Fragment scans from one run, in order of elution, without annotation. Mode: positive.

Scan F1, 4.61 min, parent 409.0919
409.092 999
393.060 484
394.063 210
348.060 112
365.068 91
395.075 79
364.058 56
349.067 40
351.051 40
380.068 29
320.064 28
256.036 25
336.065 21
352.047 21

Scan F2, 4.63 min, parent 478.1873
165.054 999
317.102 557
188.110 211
166.059 178
123.043 140
147.044 116
318.104 96
170.096 91
395.030 82
207.067 58
146.098 45
377.026 45
161.066 41
376.999 38

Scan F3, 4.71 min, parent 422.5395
149.013 999
131.001 463
381.059 324
167.023 298

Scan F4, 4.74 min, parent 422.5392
149.010 999
131.001 982
167.023 621
381.061 257
297.994 238
415.975 221
137.016 189

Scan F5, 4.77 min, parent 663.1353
151.038 999
622.030 415
181.050 379
331.081 247
481.114 228
152.043 97
177.019 75
351.048 58
467.096 49
482.122 44
332.086 41
182.056 34
513.079 33
483.129 31

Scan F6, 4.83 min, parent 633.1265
151.039 999
301.071 192
451.104 126
152.041 112
339.131 44
293.172 41
437.079 39
452.106 37
337.115 36
302.073 29
465.084 27
181.051 24
365.133 24
287.054 23

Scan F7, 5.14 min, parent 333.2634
149.059 999
105.033 176
150.064 150
109.097 40
285.041 30
95.086 30
149.010 30
121.100 29
106.036 28
79.053 28
279.229 27
135.115 26

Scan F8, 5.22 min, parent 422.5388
149.012 999
131.001 708
167.023 386
393.971 191
415.970 140

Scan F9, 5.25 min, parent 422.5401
149.013 999
131.001 992
167.023 286
112.991 247
351.958 196
98.976 193
393.969 185
415.976 178

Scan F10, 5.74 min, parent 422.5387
149.011 999
131.001 767
167.020 388
393.967 153
415.978 143
100.990 116
109.098 113
112.991 113
413.984 108

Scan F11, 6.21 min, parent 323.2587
209.151 999
321.277 152
210.151 125
139.073 77
149.013 55

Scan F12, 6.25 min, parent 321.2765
209.150 999
210.150 186
321.278 108
131.000 74
127.072 65
149.008 45

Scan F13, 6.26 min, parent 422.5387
149.013 999
131.001 504
167.022 357
331.954 111
415.974 84
112.991 84
413.984 67
98.974 67

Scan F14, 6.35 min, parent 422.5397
149.012 999
131.002 751
167.020 392
112.993 184
331.953 165
153.006 151
119.002 140
98.976 119
349.971 106

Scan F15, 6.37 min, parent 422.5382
131.001 999
149.011 895
167.022 387
393.971 182
134.993 97
269.938 95

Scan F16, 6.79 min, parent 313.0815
149.060 999
187.111 270
105.033 234
149.012 131
213.127 100
131.002 81
199.112 74
157.065 52
150.064 51
239.042 43
209.130 42
147.082 39
171.080 38
227.140 36

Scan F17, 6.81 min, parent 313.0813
149.060 999
149.010 218
131.001 166
105.033 144
187.112 128
150.062 54
221.031 50
213.127 31

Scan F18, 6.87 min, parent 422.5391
149.012 999
131.001 676
167.024 255
112.991 195
393.970 163
98.976 137
134.997 129
413.982 108
415.975 101
153.001 78

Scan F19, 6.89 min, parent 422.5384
149.011 999
131.000 593
167.025 433
413.977 186
331.953 173
112.994 163
138.990 98
98.975 87

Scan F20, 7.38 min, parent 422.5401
149.012 999
131.002 787
167.023 283
307.989 119
331.956 114
413.973 110
393.971 101
290.925 91
351.956 88

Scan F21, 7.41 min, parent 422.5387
149.012 999
131.001 957
167.022 482
112.990 111
331.952 111
413.980 97

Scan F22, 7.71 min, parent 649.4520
649.449 999
337.105 765
338.108 155

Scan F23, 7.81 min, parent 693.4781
693.476 999

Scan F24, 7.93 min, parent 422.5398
131.002 999
149.011 603
167.023 341
393.978 170
413.976 111
169.029 107

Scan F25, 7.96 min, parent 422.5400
149.011 999
131.002 763
167.022 398
393.972 224
112.992 155
116.987 149

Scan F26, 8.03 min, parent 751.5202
751.518 999
133.086 27
184.075 25

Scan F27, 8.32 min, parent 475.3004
307.110 999
363.174 909
251.047 745
364.176 215
308.115 150
252.051 113
419.235 64
147.118 38
325.122 35
365.178 31
309.116 28

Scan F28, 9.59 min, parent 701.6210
384.326 999
401.355 564
665.598 502
385.331 286
699.978 260
666.600 234
699.471 164
355.300 155
402.356 141
698.473 112
356.309 88
337.106 60
667.604 59
367.299 53

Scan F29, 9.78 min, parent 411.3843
109.101 999
110.104 99
81.071 53

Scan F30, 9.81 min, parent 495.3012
495.299 999
494.568 887
495.570 232

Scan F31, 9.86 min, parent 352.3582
352.358 999
100.077 198
83.073 182
82.066 43

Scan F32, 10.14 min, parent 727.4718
727.472 999
704.977 53
284.811 52

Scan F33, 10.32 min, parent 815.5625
815.559 999
337.108 222
184.074 149
631.568 98
447.291 77
338.106 44
208.004 37
284.817 34
389.254 33
505.351 33

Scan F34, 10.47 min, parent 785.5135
184.073 999
785.516 286
185.076 69
284.818 23

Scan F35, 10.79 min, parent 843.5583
843.558 999
337.106 157
707.456 78
338.107 58
533.324 49
229.147 34
820.552 32
87.044 32
157.125 32

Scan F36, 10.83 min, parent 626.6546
623.033 999
624.034 662
541.008 168
625.036 83
559.020 59
622.030 51
542.010 46
476.996 36
540.004 35
478.991 34
477.995 34
393.975 32
331.954 31
394.977 24

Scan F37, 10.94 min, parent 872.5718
872.576 999
533.330 54
417.248 50
649.415 45
475.280 42
190.901 38
337.100 30
869.722 29
707.455 26
708.456 26
765.491 23
534.338 22
870.722 22
870.106 21

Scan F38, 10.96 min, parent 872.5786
872.577 999
417.249 72
190.902 64
707.457 45
823.556 43
765.503 39
870.605 33
869.724 32
337.105 31
870.712 30
591.368 29
533.328 28
849.566 28
475.288 26

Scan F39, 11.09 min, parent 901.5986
901.601 999
200.120 49
475.286 39
649.416 33
591.373 32
337.103 32
533.329 31
417.246 31
707.466 30
899.628 29
823.533 28
157.122 26
881.587 25
589.359 19

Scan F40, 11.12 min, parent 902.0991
902.099 999
765.504 46
649.415 44
87.045 37
337.108 32
533.331 30
591.380 29
475.294 28
417.246 27
592.387 26
900.118 24
157.122 23
229.146 20
899.624 19

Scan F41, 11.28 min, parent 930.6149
930.618 999
649.416 55
928.641 47
928.146 38
591.368 37
87.044 30
881.583 29
765.497 29
823.544 28
707.454 28
200.126 27
206.139 22
533.322 22
824.550 21

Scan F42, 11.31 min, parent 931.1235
931.122 999
928.638 47
591.374 46
533.335 45
765.500 44
649.422 33
707.469 32
881.575 31
823.554 30
200.121 28
99.082 26
907.620 25
417.248 24
650.426 23

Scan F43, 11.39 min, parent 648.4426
337.106 999
648.441 469
338.109 145
409.262 32
203.058 29
132.987 27

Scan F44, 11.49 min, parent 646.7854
337.106 999
338.110 102
533.328 67
337.062 64
409.277 62
394.248 58
447.298 58
175.133 57
380.245 54
389.252 53
467.305 47
409.764 47
135.002 43

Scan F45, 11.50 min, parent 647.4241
337.105 999
647.424 595
338.111 84
621.412 48
447.294 44
632.435 44
389.254 42
496.331 40
365.133 38
132.987 36
135.002 35
632.743 35
467.801 34
394.242 34

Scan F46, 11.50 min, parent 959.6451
959.641 999
337.107 84
649.418 83
823.532 67
99.080 51
258.163 48
157.126 47
475.290 46
939.629 41
591.364 41
707.472 40
957.179 39
957.683 39
592.378 35

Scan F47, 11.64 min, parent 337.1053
337.104 999
135.003 117
335.183 52

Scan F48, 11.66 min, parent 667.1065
667.106 999
475.288 96
417.242 84
337.111 70
380.743 54
135.001 54
651.431 53
533.341 52
591.375 46
621.410 42
452.288 42
481.809 41

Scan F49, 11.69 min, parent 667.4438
667.449 999
135.001 83
481.312 73
651.762 57
337.113 47
649.417 46
132.989 44
651.440 41
475.279 40
394.239 39
423.262 38
389.255 35
652.117 33
409.266 33

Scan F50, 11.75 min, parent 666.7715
666.767 999
337.106 137
134.999 122
505.336 117
175.133 111
481.307 111
467.811 101
184.979 91
621.428 91
158.974 88
525.351 88

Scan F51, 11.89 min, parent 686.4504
686.451 999
337.109 76
134.999 70
423.271 46
132.987 39
671.116 39
649.421 37
475.280 33
568.379 33
452.292 31

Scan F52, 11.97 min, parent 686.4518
686.452 999
670.780 89
559.520 76
671.122 74
365.222 62
560.524 61
475.291 60
533.334 59
510.329 55
135.007 55
591.372 52
452.291 52
389.264 50

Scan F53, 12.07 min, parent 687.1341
687.140 999
685.435 272
135.006 102
184.890 60
679.462 46
389.249 44
505.330 43

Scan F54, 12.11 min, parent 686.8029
686.802 999
467.303 107
135.002 101
554.371 81
337.107 75

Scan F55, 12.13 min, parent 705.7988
705.804 999
365.138 298
135.002 87
510.326 73
686.802 56
591.368 53
690.487 50
337.098 49
394.245 49
475.286 49

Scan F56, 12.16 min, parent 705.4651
705.465 999
365.136 335
366.141 132
690.465 108
135.003 92
591.377 90
337.105 86
394.236 79
452.294 75
533.333 72
423.260 68
87.044 65
690.128 65
481.310 62

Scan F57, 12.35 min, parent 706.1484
706.144 999
365.136 427
337.102 128
496.321 82
409.267 59

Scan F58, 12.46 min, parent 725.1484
725.148 999
685.437 65
709.810 58
423.264 51
337.103 48
686.454 48
709.487 43
258.161 39
365.226 39

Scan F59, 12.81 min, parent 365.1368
365.135 999
243.100 55

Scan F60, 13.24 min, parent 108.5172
57.937 999
97.008 704
106.015 602
99.948 457
101.947 349
88.004 233
102.954 230
96.009 214
87.003 204

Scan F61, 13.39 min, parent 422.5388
131.001 999
149.011 859
167.021 370
393.969 201
112.990 169
351.956 99
98.975 89
246.920 84
331.953 76

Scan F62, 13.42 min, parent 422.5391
149.012 999
131.001 777
167.023 264
252.909 113
112.992 107
98.976 96
377.018 85
415.980 82
413.976 78
164.984 77
393.968 75
265.919 71
289.945 68
328.995 67

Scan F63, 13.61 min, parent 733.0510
622.029 999
644.012 797
149.012 342
377.018 275
131.001 226
623.030 146
602.023 117
167.021 95
386.016 69
645.017 65
115.038 49

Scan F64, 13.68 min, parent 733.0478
622.031 999
644.013 791
377.016 415
149.012 337
131.002 334
167.025 198
602.033 170
623.029 166
115.036 133
386.025 103
645.022 83
376.953 63

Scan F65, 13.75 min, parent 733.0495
622.030 999
644.012 910
149.010 397
377.016 344
131.001 277
167.022 265
623.027 189
602.016 127
386.025 113
645.014 101

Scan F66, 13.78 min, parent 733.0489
622.027 999
377.016 510
644.012 420
131.001 235
149.012 212
623.036 209
602.022 168
386.025 148
115.034 140
167.022 130
645.013 98

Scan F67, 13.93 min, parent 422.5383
149.012 999
131.001 904
167.021 397
58.963 138
308.996 129
331.952 120
285.949 116
290.914 114

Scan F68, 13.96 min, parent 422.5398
131.001 999
149.013 916
167.024 528
331.958 215
393.968 167
180.990 150
373.961 129
317.994 128
98.978 119

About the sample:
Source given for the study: food metagenome
MS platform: maXis
Preparation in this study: Ethanol extraction of food and beverage samples; C18 reversed-phase UHPLC; Bruker maXis Impact Q-TOF; positive polarity LC-MS/MS with ramped collision energies.
Material: food and beverage
Method: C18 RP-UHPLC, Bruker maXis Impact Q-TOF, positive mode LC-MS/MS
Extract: ethanol
Study: Global Foodomics dataset 3500
Tags: food
